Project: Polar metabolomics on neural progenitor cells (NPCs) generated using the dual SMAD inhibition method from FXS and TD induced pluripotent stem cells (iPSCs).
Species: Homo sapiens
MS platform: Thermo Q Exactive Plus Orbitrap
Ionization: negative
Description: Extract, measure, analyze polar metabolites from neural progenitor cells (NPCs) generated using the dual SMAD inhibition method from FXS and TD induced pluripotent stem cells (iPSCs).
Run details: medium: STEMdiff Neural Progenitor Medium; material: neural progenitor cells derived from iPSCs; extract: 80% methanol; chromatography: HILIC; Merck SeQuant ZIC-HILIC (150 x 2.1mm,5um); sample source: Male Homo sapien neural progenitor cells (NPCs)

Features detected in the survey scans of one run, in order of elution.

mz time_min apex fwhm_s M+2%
117.020 4.66 1.1e6 16 -
97.003 4.66 7.9e5 13 -
176.057 4.66 6.1e5 26 -
109.003 4.66 5.4e5 9 -
118.003 4.66 4.7e5 24 -
174.041 4.66 3.4e5 13 -
164.057 4.66 3.0e5 36 -
139.014 4.66 3.0e5 17 -
134.054 4.66 2.8e5 27 -
112.003 4.66 2.7e5 23 -
216.052 4.66 2.6e5 26 -
186.041 4.66 2.6e5 26 -
194.056 4.66 2.6e5 26 -
174.030 4.66 2.5e5 27 -
174.086 4.66 2.3e5 7 -
181.072 4.66 2.3e5 21 -
156.041 4.66 2.2e5 24 -
148.070 4.66 2.1e5 31 -
199.081 4.66 2.1e5 30 -
199.098 4.66 2.1e5 36 -
185.057 4.66 2.1e5 6 -
209.067 4.66 2.0e5 13 -
163.025 4.66 1.9e5 24 -
108.027 4.66 1.8e5 24 -
126.066 4.66 1.8e5 23 -
175.098 4.66 1.8e5 21 -
208.062 4.66 1.8e5 10 -
173.065 4.66 1.7e5 10 -
205.109 4.66 1.7e5 16 -
162.041 4.66 1.7e5 10 -
219.052 4.66 1.6e5 27 -
102.018 4.66 1.6e5 10 -
169.061 4.66 1.6e5 9 -
160.087 4.66 1.5e5 10 -
103.029 4.66 1.5e5 6 -
165.066 4.66 1.4e5 7 -
100.998 4.68 1.4e6 9 -
181.050 4.68 1.1e6 16 -
142.040 4.68 7.1e5 28 -
124.014 4.68 4.7e5 10 -
220.084 4.68 3.6e5 6 -
139.061 4.68 3.5e5 17 -
129.055 4.68 3.0e5 77 -
132.029 4.68 3.0e5 24 -
101.982 4.68 2.5e5 10 -
72.008 4.68 2.5e5 57 -
201.041 4.68 2.4e5 27 -
192.041 4.68 2.3e5 34 -
195.052 4.68 2.3e5 14 -
217.109 4.68 2.0e5 9 -
145.015 4.68 2.0e5 11 -
134.059 4.68 1.9e5 9 -
171.030 4.68 1.9e5 27 -
235.084 4.68 1.9e5 7 -
188.065 4.68 1.8e5 11 -
122.043 4.68 1.6e5 17 -
226.093 4.68 1.5e5 20 -
85.039 4.71 2.5e5 37 -
191.075 4.71 2.0e5 9 -
124.047 4.73 1.5e5 7 -
146.045 4.75 5.1e5 10 -
178.017 4.75 2.4e5 10 -
243.063 4.75 2.3e5 14 -
212.075 4.75 1.8e5 7 -
351.133 4.80 5.5e5 14 -
338.037 4.80 4.2e5 13 -
147.044 4.80 3.4e5 13 -
204.064 4.83 1.8e5 13 -
96.032 4.83 1.7e5 11 -
117.020 4.85 1.0e6 11 -
155.035 4.85 8.3e5 13 -
217.073 4.85 4.4e5 37 -
212.057 4.85 4.1e5 27 -
164.065 4.85 3.4e5 36 -
107.060 4.85 3.2e5 26 -
197.057 4.85 3.2e5 14 -
186.067 4.85 2.7e5 24 -
145.059 4.85 2.4e5 13 -
195.067 4.85 2.4e5 27 -
166.025 4.85 2.2e5 24 -
188.046 4.85 2.1e5 18 -
209.067 4.85 2.1e5 16 -
160.087 4.85 1.9e5 14 -
147.038 4.85 1.8e5 7 -
163.050 4.85 1.8e5 26 -
208.062 4.85 1.7e5 13 -
202.109 4.85 1.6e5 10 -
217.109 4.85 1.6e5 10 -
157.086 4.85 1.5e5 6 -
145.015 4.85 1.5e5 9 -
112.998 4.85 1.4e5 7 -
89.013 4.87 8.5e5 31 -
100.998 4.87 5.9e5 7 -
188.082 4.87 2.8e5 10 -
131.060 4.87 2.2e5 34 -
189.089 4.87 2.2e5 34 -
129.045 4.87 2.0e5 9 -
167.045 4.87 2.0e5 30 -
103.029 4.87 1.8e5 17 -
174.086 4.87 1.7e5 10 -
217.092 4.87 1.4e5 13 -
182.963 4.90 1.4e5 10 -
170.996 4.94 3.8e5 47 -
141.020 4.94 2.4e5 16 -
150.022 4.94 1.7e5 13 -
198.041 4.94 1.6e5 11 -
171.102 4.94 1.6e5 19 -
162.041 4.94 1.5e5 6 -
154.946 4.97 3.0e5 37 -
172.957 4.99 1.1e6 38 -
91.039 5.02 4.3e5 17 -
162.959 5.02 2.4e5 11 -
85.039 5.04 2.4e5 10 -
199.081 5.04 1.7e5 6 -
126.055 5.04 1.7e5 10 -
126.066 5.04 1.5e5 9 -
125.054 5.04 1.4e5 6 -
226.083 5.06 1.2e6 17 -
116.034 5.06 6.1e5 24 -
219.088 5.06 3.8e5 23 -
199.037 5.06 3.1e5 18 -
171.138 5.06 2.5e5 77 -
96.976 5.06 2.4e5 51 -
112.984 5.06 2.0e5 16 -
205.109 5.06 1.6e5 7 -
248.065 5.06 1.5e5 14 -
190.081 5.09 2.3e5 17 -
85.028 5.09 2.2e5 14 -
188.065 5.09 2.0e5 7 -
234.063 5.09 1.9e5 4 -
170.071 5.09 1.8e5 9 -
141.019 5.09 1.7e5 6 -
80.024 5.09 1.5e5 9 -
189.045 5.11 3.1e5 9 -
129.029 5.11 2.7e5 13 -
89.432 5.11 2.7e5 11 -
124.047 5.11 1.7e5 20 -
258.079 5.11 1.7e5 10 -
142.061 5.11 1.6e5 7 -
228.932 5.11 1.5e5 23 -
287.990 5.13 4.2e5 13 -
71.012 5.13 3.3e5 21 -
212.075 5.13 1.7e5 16 -
97.106 5.13 1.7e5 9 -
87.007 5.16 1.4e6 18 -
115.020 5.16 4.9e5 13 -
269.979 5.16 4.6e5 13 -
102.055 5.16 3.2e5 30 -
198.954 5.16 2.8e5 13 -
88.616 5.16 2.7e5 11 -
221.012 5.16 2.6e5 10 -
271.975 5.16 1.4e5 16 -
271.131 5.18 1.7e5 30 -
232.925 5.18 1.7e5 27 -
348.953 5.18 1.7e5 16 -
298.106 5.18 1.5e5 58 -
310.106 5.18 1.5e5 18 -
157.086 5.18 1.4e5 6 -
366.964 5.19 2.3e5 16 -
192.997 5.21 4.3e5 13 -
258.921 5.21 3.6e5 50 -
289.986 5.21 2.2e5 9 -
251.071 5.21 3.8e5 16 -
239.105 5.23 7.5e5 9 -
88.996 5.23 5.4e5 7 -
213.078 5.23 5.4e5 14 -
242.105 5.23 5.2e5 19 -
227.105 5.23 5.1e5 9 -
187.073 5.23 4.9e5 14 -
89.030 5.23 4.1e5 7 -
220.084 5.23 3.8e5 6 -
238.085 5.23 3.7e5 7 -
264.101 5.23 3.7e5 9 -
249.089 5.23 3.4e5 9 -
294.111 5.23 3.0e5 6 -
187.098 5.23 2.9e5 23 -
229.073 5.23 2.9e5 7 -
226.109 5.23 2.8e5 14 -
258.100 5.23 2.7e5 6 -
250.085 5.23 2.5e5 6 -
256.084 5.23 2.4e5 18 -
199.098 5.23 2.3e5 10 -
241.121 5.23 2.3e5 17 -
245.079 5.23 2.3e5 7 -
244.120 5.23 2.1e5 9 -
103.029 5.23 2.0e5 10 -
263.105 5.23 2.0e5 9 -
262.085 5.23 1.9e5 4 -
224.058 5.23 1.9e5 4 -
279.100 5.23 1.7e5 18 -
258.111 5.23 1.6e5 7 -
300.122 5.23 1.5e5 30 -
251.105 5.23 4.3e5 9 -
246.100 5.23 3.5e5 6 -
210.078 5.25 1.4e6 14 -
184.062 5.25 1.4e6 14 -
183.067 5.25 1.3e6 14 -
214.073 5.25 1.3e6 14 -
191.057 5.25 1.2e6 14 -
212.094 5.25 1.1e6 14 -
